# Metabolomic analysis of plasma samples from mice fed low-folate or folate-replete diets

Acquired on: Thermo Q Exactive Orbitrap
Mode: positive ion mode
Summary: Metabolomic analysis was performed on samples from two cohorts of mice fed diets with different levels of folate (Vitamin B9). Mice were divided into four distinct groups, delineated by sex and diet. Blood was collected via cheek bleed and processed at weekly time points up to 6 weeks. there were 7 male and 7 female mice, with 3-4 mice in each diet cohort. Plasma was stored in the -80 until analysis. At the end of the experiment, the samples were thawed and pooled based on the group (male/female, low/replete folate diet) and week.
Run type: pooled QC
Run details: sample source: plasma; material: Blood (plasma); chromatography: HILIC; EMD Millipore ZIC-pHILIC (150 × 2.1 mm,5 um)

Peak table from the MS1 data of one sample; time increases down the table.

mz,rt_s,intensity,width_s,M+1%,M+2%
782.062,550,2.3e5,8,-,-
165.051,550,1.9e5,10,-,-
617.178,551,5.8e5,37,-,-
385.150,551,3.3e5,8,-,-
248.170,551,2.2e5,22,-,-
380.048,551,1.9e5,8,-,-
162.076,551,1.9e5,7,-,-
170.093,551,1.5e5,10,-,-
193.095,552,4.6e5,34,-,-
331.111,552,2.6e5,9,-,-
398.058,552,2.4e5,13,-,-
439.210,552,1.9e5,9,-,-
147.070,553,5.9e5,5,-,-
143.019,553,3.5e5,15,-,-
212.179,553,3.2e5,12,-,-
212.015,553,3.0e5,12,-,-
803.350,553,2.5e5,10,-,-
161.092,553,2.3e5,8,-,-
144.066,554,2.9e5,13,-,-
286.151,554,2.2e5,10,-,-
710.967,555,2.1e5,9,-,-
187.070,555,2.1e5,12,-,-
357.107,555,2.0e5,6,-,-
827.433,555,1.6e5,13,-,-
130.056,557,4.5e5,17,-,-
873.730,557,4.5e5,12,-,-
762.243,557,4.3e5,13,53,-
781.713,557,2.7e5,28,-,-
750.190,557,2.6e5,7,-,-
315.115,557,2.5e5,8,-,-
708.231,557,2.2e5,6,-,-
147.084,558,3.8e5,16,-,-
337.097,558,3.5e5,7,-,-
873.828,558,2.9e5,16,-,-
136.022,558,2.2e5,21,-,-
919.543,558,2.0e5,12,-,-
315.127,559,5.6e5,8,-,-
225.054,559,4.6e5,14,-,-
110.027,559,2.6e5,9,-,-
109.101,559,2.5e5,126,-,-
225.123,560,5.7e5,14,-,-
970.586,560,3.6e5,25,-,-
968.471,560,3.4e5,9,-,-
316.055,560,3.3e5,8,-,-
294.060,560,2.8e5,9,-,-
440.205,560,2.2e5,8,-,-
207.124,560,2.0e5,65,-,-
80.049,560,1.8e5,19,-,-
173.092,561,5.2e5,13,-,-
311.123,561,4.1e5,14,-,-
168.069,561,3.6e5,104,-,-
716.191,561,2.3e5,8,-,-
400.244,561,2.2e5,117,-,-
358.164,562,6.1e5,14,-,-
822.857,562,2.7e5,14,-,-
150.027,562,1.9e5,109,-,-
506.088,562,1.6e5,8,-,-
170.093,562,1.5e5,29,-,-
781.762,564,4.7e5,14,-,-
676.173,564,4.4e5,12,-,-
293.145,564,3.1e5,9,-,-
127.087,564,2.5e5,7,-,-
826.104,564,2.3e5,8,-,-
744.869,564,2.0e5,11,-,-
743.591,564,2.0e5,8,-,-
137.106,564,1.7e5,52,-,-
199.181,564,1.6e5,31,-,-
125.107,564,1.4e5,33,-,-
147.072,565,5.5e5,6,-,-
744.631,565,4.6e5,9,-,-
420.015,565,4.1e5,11,-,-
873.527,565,4.0e5,13,-,-
873.627,565,3.0e5,18,-,-
147.031,565,3.0e5,8,-,-
177.123,565,2.3e5,17,-,-
423.183,565,2.1e5,13,-,-
758.828,565,2.1e5,14,-,-
167.049,565,2.1e5,11,-,-
441.997,565,1.8e5,12,-,-
90.063,565,1.4e5,13,-,-
212.106,566,5.1e5,129,-,-
708.325,566,4.5e5,7,-,-
676.039,566,3.3e5,8,-,-
316.982,566,3.2e5,16,-,-
759.205,566,2.8e5,11,-,-
484.106,566,2.5e5,16,-,-
795.057,566,2.2e5,8,-,-
652.474,566,2.1e5,12,-,-
360.150,566,2.1e5,14,-,-
185.960,566,1.7e5,16,-,-
217.107,566,1.4e5,27,-,-
773.075,567,3.4e5,8,-,-
108.011,567,2.9e5,12,-,-
576.193,568,5.3e5,12,-,-
398.033,568,4.9e5,13,-,-
523.048,568,4.8e5,11,-,-
251.037,568,3.9e5,13,-,-
710.694,568,3.3e5,6,-,-
212.084,569,5.8e5,14,-,-
273.019,569,2.8e5,14,-,-
